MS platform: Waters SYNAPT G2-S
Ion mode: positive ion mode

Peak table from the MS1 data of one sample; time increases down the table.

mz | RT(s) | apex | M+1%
79.054 | 173 | 3.8e2 | -
520.136 | 173 | 2.5e2 | -
119.086 | 174 | 3.7e2 | -
117.070 | 174 | 3.1e2 | -
430.087 | 174 | 2.9e2 | -
174.127 | 174 | 2.7e2 | -
179.178 | 174 | 2.7e2 | -
104.051 | 174 | 2.6e2 | -
109.101 | 174 | 2.5e2 | -
217.108 | 174 | 2.4e2 | -
95.087 | 175 | 3.3e2 | -
221.152 | 175 | 3.1e2 | -
149.059 | 176 | 2.5e2 | -
136.076 | 177 | 3.2e2 | -
341.018 | 177 | 3.0e2 | -
519.142 | 177 | 2.7e2 | -
121.065 | 177 | 2.6e2 | -
356.067 | 177 | 2.8e2 | -
119.085 | 178 | 3.5e2 | -
158.095 | 178 | 3.0e2 | -
121.027 | 178 | 2.4e2 | -
179.063 | 178 | 4.3e2 | -
430.082 | 178 | 3.4e2 | -
235.168 | 178 | 2.9e2 | -
143.085 | 178 | 2.4e2 | -
217.105 | 178 | 2.5e2 | -
221.151 | 179 | 4.1e2 | -
203.178 | 179 | 3.8e2 | -
109.065 | 179 | 3.1e2 | -
187.125 | 179 | 2.7e2 | -
371.099 | 179 | 2.4e2 | -
356.067 | 180 | 3.9e2 | -
199.180 | 180 | 2.8e2 | -
205.160 | 180 | 3.7e2 | -
430.086 | 180 | 3.7e2 | -
504.100 | 180 | 2.8e2 | -
519.133 | 180 | 3.7e2 | -
135.079 | 180 | 2.7e2 | -
121.065 | 180 | 2.6e2 | -
163.037 | 180 | 3.2e2 | -
445.113 | 181 | 3.6e2 | -
221.152 | 181 | 3.0e2 | -
77.038 | 181 | 2.9e2 | -
431.084 | 181 | 3.4e2 | -
520.138 | 181 | 2.9e2 | -
105.070 | 182 | 3.6e2 | -
91.055 | 182 | 3.2e2 | -
130.033 | 182 | 2.5e2 | -
199.180 | 183 | 4.3e2 | -
186.187 | 183 | 3.0e2 | -
430.089 | 183 | 3.2e2 | 28
163.077 | 183 | 2.8e2 | -
221.152 | 183 | 2.7e2 | -
341.020 | 183 | 2.4e2 | -
121.064 | 183 | 2.8e2 | -
341.016 | 183 | 3.5e2 | -
519.132 | 183 | 3.1e2 | -
158.096 | 183 | 2.6e2 | -
133.102 | 184 | 3.4e2 | -
145.101 | 184 | 2.7e2 | -
122.060 | 185 | 4.3e2 | -
89.072 | 185 | 3.1e2 | -
148.039 | 185 | 2.6e2 | -
249.184 | 185 | 2.4e2 | -
81.069 | 185 | 3.0e2 | -
520.138 | 185 | 2.6e2 | -
446.116 | 185 | 3.0e2 | -
133.102 | 185 | 2.6e2 | -
445.114 | 185 | 4.2e2 | -
177.090 | 185 | 3.1e2 | -
123.044 | 186 | 2.7e2 | -
133.065 | 186 | 3.0e2 | -
221.152 | 186 | 2.5e2 | -
179.062 | 186 | 3.4e2 | -
105.034 | 186 | 3.2e2 | -
105.069 | 186 | 2.4e2 | -
220.181 | 187 | 3.1e2 | -
430.092 | 187 | 2.6e2 | -
117.069 | 187 | 2.5e2 | -
91.054 | 187 | 2.7e2 | -
207.175 | 187 | 2.4e2 | -
162.100 | 189 | 2.6e2 | -
447.114 | 189 | 2.5e2 | -
173.130 | 189 | 2.4e2 | -
163.075 | 189 | 3.6e2 | -
77.039 | 189 | 2.4e2 | -
504.105 | 189 | 2.5e2 | -
193.122 | 189 | 2.4e2 | -
356.068 | 189 | 3.1e2 | -
123.042 | 190 | 2.5e2 | -
136.022 | 190 | 2.6e2 | -
122.060 | 190 | 3.5e2 | -
121.064 | 190 | 2.7e2 | -
119.085 | 190 | 2.4e2 | -
159.117 | 191 | 3.8e2 | -
519.135 | 191 | 3.4e2 | -
504.103 | 191 | 3.4e2 | 36
430.087 | 191 | 2.9e2 | -
521.134 | 191 | 2.5e2 | -
179.063 | 191 | 2.8e2 | -
235.168 | 191 | 4.4e2 | -
133.065 | 191 | 3.0e2 | -
221.156 | 192 | 2.5e2 | -
130.032 | 192 | 3.0e2 | -
170.097 | 192 | 4.1e2 | -
162.099 | 192 | 2.9e2 | -
251.162 | 192 | 2.8e2 | -
169.086 | 192 | 2.4e2 | -
504.101 | 193 | 2.8e2 | -
105.033 | 193 | 3.4e2 | -
179.062 | 193 | 2.8e2 | -
119.086 | 193 | 3.1e2 | -
170.095 | 194 | 4.1e2 | -
504.107 | 194 | 3.4e2 | -
174.127 | 194 | 2.9e2 | -
133.101 | 194 | 2.7e2 | -
251.121 | 194 | 2.7e2 | -
162.098 | 194 | 2.4e2 | -
445.121 | 194 | 3.4e2 | -
177.091 | 195 | 2.4e2 | -
235.166 | 195 | 2.6e2 | -
199.180 | 195 | 2.8e2 | -
149.058 | 195 | 2.5e2 | -
121.064 | 195 | 3.7e2 | -
173.080 | 195 | 2.8e2 | -
504.100 | 195 | 2.7e2 | -
430.087 | 195 | 2.6e2 | -
169.087 | 196 | 2.8e2 | -
445.116 | 196 | 4.2e2 | -
504.108 | 196 | 3.0e2 | -
519.137 | 197 | 4.1e2 | -
170.098 | 197 | 3.0e2 | -
177.129 | 197 | 3.9e2 | -
203.141 | 197 | 2.7e2 | -
163.111 | 197 | 3.9e2 | -
504.096 | 198 | 2.5e2 | -
355.070 | 198 | 4.0e2 | -
187.126 | 198 | 3.0e2 | -
185.132 | 198 | 2.4e2 | -
95.086 | 198 | 3.1e2 | -
133.065 | 198 | 2.5e2 | 18
446.118 | 198 | 3.0e2 | -
521.130 | 198 | 2.6e2 | -
220.178 | 199 | 3.5e2 | -
430.086 | 199 | 2.8e2 | -
171.147 | 199 | 3.9e2 | -
199.178 | 199 | 3.4e2 | -
122.060 | 199 | 4.3e2 | -
77.039 | 199 | 2.5e2 | -
199.182 | 199 | 2.8e2 | -
235.168 | 200 | 2.8e2 | -
173.134 | 201 | 3.2e2 | -
123.044 | 201 | 2.5e2 | -
186.183 | 201 | 2.7e2 | -
161.132 | 201 | 2.7e2 | -
521.139 | 202 | 2.8e2 | -
282.053 | 202 | 2.7e2 | -
519.134 | 202 | 3.8e2 | -
169.086 | 202 | 2.9e2 | -
121.065 | 202 | 2.5e2 | -
122.060 | 202 | 3.8e2 | -
179.063 | 202 | 3.0e2 | -
505.102 | 202 | 2.6e2 | -
371.097 | 202 | 2.6e2 | -
519.141 | 202 | 2.4e2 | -
109.101 | 203 | 2.6e2 | -
503.109 | 203 | 3.6e2 | -
179.087 | 203 | 2.5e2 | -
520.139 | 203 | 3.0e2 | -
121.101 | 204 | 2.9e2 | -
119.085 | 204 | 2.6e2 | -
250.122 | 204 | 3.8e2 | -
163.077 | 204 | 3.0e2 | -
221.153 | 204 | 2.8e2 | -
356.069 | 205 | 2.8e2 | -
153.128 | 205 | 2.5e2 | -
504.105 | 205 | 4.2e2 | 40
199.181 | 205 | 2.4e2 | -
519.137 | 205 | 4.3e2 | -
159.137 | 205 | 2.9e2 | -
172.153 | 205 | 2.7e2 | -
162.100 | 205 | 2.6e2 | -
133.065 | 206 | 3.3e2 | -
220.179 | 206 | 2.5e2 | -
171.100 | 206 | 2.5e2 | -
163.075 | 206 | 3.8e2 | -
341.019 | 206 | 2.5e2 | -
105.035 | 206 | 2.5e2 | -
217.107 | 206 | 3.0e2 | -
186.185 | 207 | 2.6e2 | -
131.087 | 207 | 2.5e2 | -
221.152 | 207 | 3.2e2 | -
179.062 | 207 | 2.9e2 | -
430.086 | 207 | 2.8e2 | -
357.064 | 207 | 2.4e2 | -
163.077 | 207 | 3.2e2 | -
205.157 | 207 | 2.9e2 | -
520.132 | 208 | 3.0e2 | 49
519.135 | 208 | 3.4e2 | -
177.090 | 208 | 2.8e2 | -
91.054 | 208 | 2.9e2 | -
186.184 | 208 | 2.5e2 | -
79.054 | 208 | 2.6e2 | -
169.086 | 208 | 2.5e2 | -
122.060 | 209 | 3.7e2 | -
187.128 | 209 | 2.6e2 | -
235.169 | 209 | 3.2e2 | -
520.132 | 209 | 2.6e2 | -
117.070 | 209 | 2.5e2 | -
131.086 | 209 | 2.4e2 | -
159.117 | 210 | 3.9e2 | -
123.044 | 210 | 3.8e2 | -
133.065 | 210 | 3.2e2 | -
121.065 | 210 | 2.5e2 | -
119.087 | 210 | 3.0e2 | -
178.132 | 210 | 2.4e2 | -
119.085 | 210 | 3.6e2 | -
79.055 | 210 | 2.4e2 | -
95.086 | 211 | 2.9e2 | -
135.082 | 211 | 2.5e2 | -
199.182 | 211 | 3.0e2 | -
158.096 | 211 | 3.6e2 | -
199.179 | 211 | 2.5e2 | -
235.167 | 211 | 2.4e2 | -
163.075 | 211 | 3.6e2 | -
91.054 | 211 | 2.8e2 | -
187.125 | 211 | 3.4e2 | -
505.107 | 211 | 2.9e2 | -
221.152 | 212 | 3.1e2 | -
174.126 | 212 | 2.6e2 | -
134.066 | 212 | 2.5e2 | -
220.180 | 212 | 2.4e2 | -
446.117 | 212 | 2.7e2 | -
180.110 | 212 | 2.5e2 | -
133.065 | 212 | 3.8e2 | -
356.068 | 214 | 3.0e2 | -
88.022 | 214 | 3.0e2 | -
179.063 | 214 | 3.6e2 | -
121.067 | 214 | 3.1e2 | -
341.016 | 214 | 2.6e2 | -
136.021 | 214 | 2.5e2 | -
519.140 | 214 | 2.8e2 | -
199.180 | 215 | 3.8e2 | -
89.071 | 215 | 3.2e2 | -
133.065 | 215 | 3.4e2 | -
95.086 | 216 | 2.6e2 | -
430.086 | 216 | 2.4e2 | 44
163.111 | 216 | 3.2e2 | -
136.076 | 216 | 2.4e2 | -
162.100 | 216 | 2.9e2 | -
163.075 | 217 | 3.4e2 | -
356.067 | 217 | 2.9e2 | -
119.085 | 217 | 3.8e2 | -
121.065 | 217 | 3.0e2 | -
187.126 | 217 | 3.0e2 | -
177.091 | 217 | 3.1e2 | -
519.142 | 217 | 2.4e2 | -
221.152 | 217 | 3.6e2 | -
105.033 | 218 | 2.9e2 | -
341.016 | 218 | 2.9e2 | -
163.077 | 218 | 2.7e2 | -
220.180 | 218 | 3.0e2 | -
163.074 | 218 | 3.0e2 | -
282.048 | 218 | 2.7e2 | -
505.106 | 218 | 2.9e2 | -
165.091 | 218 | 2.5e2 | -
199.180 | 219 | 3.0e2 | -
159.116 | 219 | 4.2e2 | -
122.060 | 219 | 4.1e2 | -
431.084 | 219 | 2.9e2 | -
125.060 | 219 | 3.1e2 | -
91.054 | 219 | 2.8e2 | -
504.106 | 220 | 4.3e2 | -
520.134 | 220 | 2.8e2 | -
174.128 | 220 | 2.8e2 | -
205.157 | 220 | 2.6e2 | -
133.065 | 220 | 3.0e2 | -
119.086 | 220 | 3.4e2 | -
251.164 | 220 | 2.5e2 | -
89.071 | 220 | 2.5e2 | -
137.060 | 221 | 2.4e2 | -
355.066 | 221 | 3.0e2 | -
505.113 | 221 | 2.5e2 | -
221.153 | 222 | 2.6e2 | -
207.032 | 222 | 2.4e2 | -
445.122 | 222 | 4.1e2 | -
446.120 | 222 | 3.1e2 | -
220.176 | 222 | 2.4e2 | -
105.033 | 222 | 3.6e2 | -
123.044 | 222 | 2.6e2 | -
520.136 | 222 | 2.6e2 | -
117.070 | 222 | 2.5e2 | -
125.059 | 223 | 2.8e2 | -
356.068 | 223 | 2.7e2 | -
281.048 | 223 | 4.0e2 | -
170.096 | 223 | 4.4e2 | -
520.142 | 224 | 2.5e2 | -
91.054 | 224 | 2.5e2 | -
519.137 | 224 | 3.1e2 | -
519.129 | 224 | 3.0e2 | -
520.137 | 225 | 2.8e2 | -
177.053 | 226 | 3.1e2 | -
221.150 | 226 | 2.7e2 | -
187.125 | 226 | 2.5e2 | -
235.168 | 226 | 3.9e2 | -
105.034 | 226 | 3.2e2 | -
119.085 | 227 | 2.5e2 | -
107.049 | 227 | 2.5e2 | -
504.110 | 227 | 2.5e2 | -
505.095 | 227 | 2.5e2 | -
220.177 | 228 | 3.2e2 | -
179.065 | 228 | 2.5e2 | 18
217.107 | 228 | 2.4e2 | -
136.021 | 228 | 2.6e2 | -
159.116 | 228 | 2.6e2 | -
79.055 | 228 | 2.4e2 | -
117.070 | 228 | 2.9e2 | -
221.152 | 229 | 3.3e2 | -
136.076 | 229 | 3.1e2 | -
356.067 | 229 | 2.9e2 | -
205.156 | 230 | 2.5e2 | -
158.095 | 230 | 3.6e2 | -
504.106 | 230 | 3.7e2 | -
445.116 | 230 | 3.2e2 | -
174.128 | 230 | 3.5e2 | -
169.086 | 230 | 2.8e2 | -
279.094 | 231 | 3.8e2 | -
133.065 | 231 | 3.1e2 | -
179.062 | 231 | 3.4e2 | -
121.064 | 231 | 2.7e2 | -
105.033 | 231 | 3.0e2 | -
148.039 | 231 | 2.5e2 | -
282.050 | 231 | 2.5e2 | -
158.096 | 232 | 3.3e2 | -
187.126 | 232 | 2.7e2 | -
520.138 | 232 | 2.4e2 | -
119.085 | 232 | 3.0e2 | -
159.119 | 233 | 2.9e2 | -
136.022 | 233 | 2.6e2 | -
178.132 | 233 | 3.4e2 | -
163.036 | 233 | 2.9e2 | -
119.085 | 234 | 2.8e2 | -
163.111 | 234 | 2.4e2 | -
220.180 | 234 | 2.5e2 | -
179.065 | 234 | 3.1e2 | -
519.133 | 234 | 2.5e2 | -
173.133 | 234 | 2.4e2 | -
91.055 | 235 | 2.5e2 | -
123.044 | 235 | 3.6e2 | -
445.117 | 235 | 3.4e2 | -
121.065 | 235 | 3.4e2 | -
503.099 | 235 | 3.1e2 | -
121.066 | 236 | 3.3e2 | -
187.126 | 236 | 2.8e2 | -
187.124 | 237 | 3.1e2 | -
91.054 | 237 | 3.5e2 | -
221.151 | 237 | 3.2e2 | -
105.033 | 238 | 3.6e2 | -
445.116 | 238 | 3.3e2 | -
199.180 | 238 | 3.1e2 | -
147.080 | 238 | 2.9e2 | -
266.150 | 238 | 2.8e2 | -
105.070 | 239 | 3.0e2 | -
170.092 | 239 | 2.7e2 | -
119.086 | 239 | 4.4e2 | -
159.116 | 240 | 3.3e2 | -
179.063 | 240 | 3.6e2 | -
162.056 | 240 | 2.5e2 | -
281.047 | 240 | 3.9e2 | -
136.022 | 240 | 3.7e2 | -
430.083 | 240 | 3.5e2 | -
220.181 | 240 | 2.6e2 | -
446.119 | 241 | 2.5e2 | -
119.085 | 241 | 4.0e2 | -
117.069 | 241 | 2.4e2 | -
163.074 | 241 | 3.2e2 | -
519.137 | 241 | 4.0e2 | 21
180.108 | 241 | 2.5e2 | -
136.076 | 241 | 2.4e2 | -
91.057 | 242 | 2.8e2 | -
357.063 | 242 | 2.4e2 | -
122.060 | 242 | 3.9e2 | -
505.113 | 242 | 2.5e2 | -
133.065 | 242 | 4.4e2 | -
430.083 | 242 | 3.1e2 | -
220.178 | 242 | 2.8e2 | -
235.168 | 243 | 3.8e2 | -
177.090 | 243 | 3.1e2 | -
109.101 | 244 | 2.4e2 | -
221.151 | 244 | 3.3e2 | -
445.117 | 244 | 3.8e2 | -
119.085 | 244 | 3.9e2 | -
91.054 | 244 | 3.4e2 | -
520.142 | 244 | 2.7e2 | -
105.070 | 245 | 2.9e2 | -
123.044 | 245 | 2.6e2 | -
139.040 | 245 | 2.7e2 | -
163.075 | 245 | 3.5e2 | -
503.109 | 246 | 3.8e2 | 40
220.176 | 247 | 4.2e2 | -
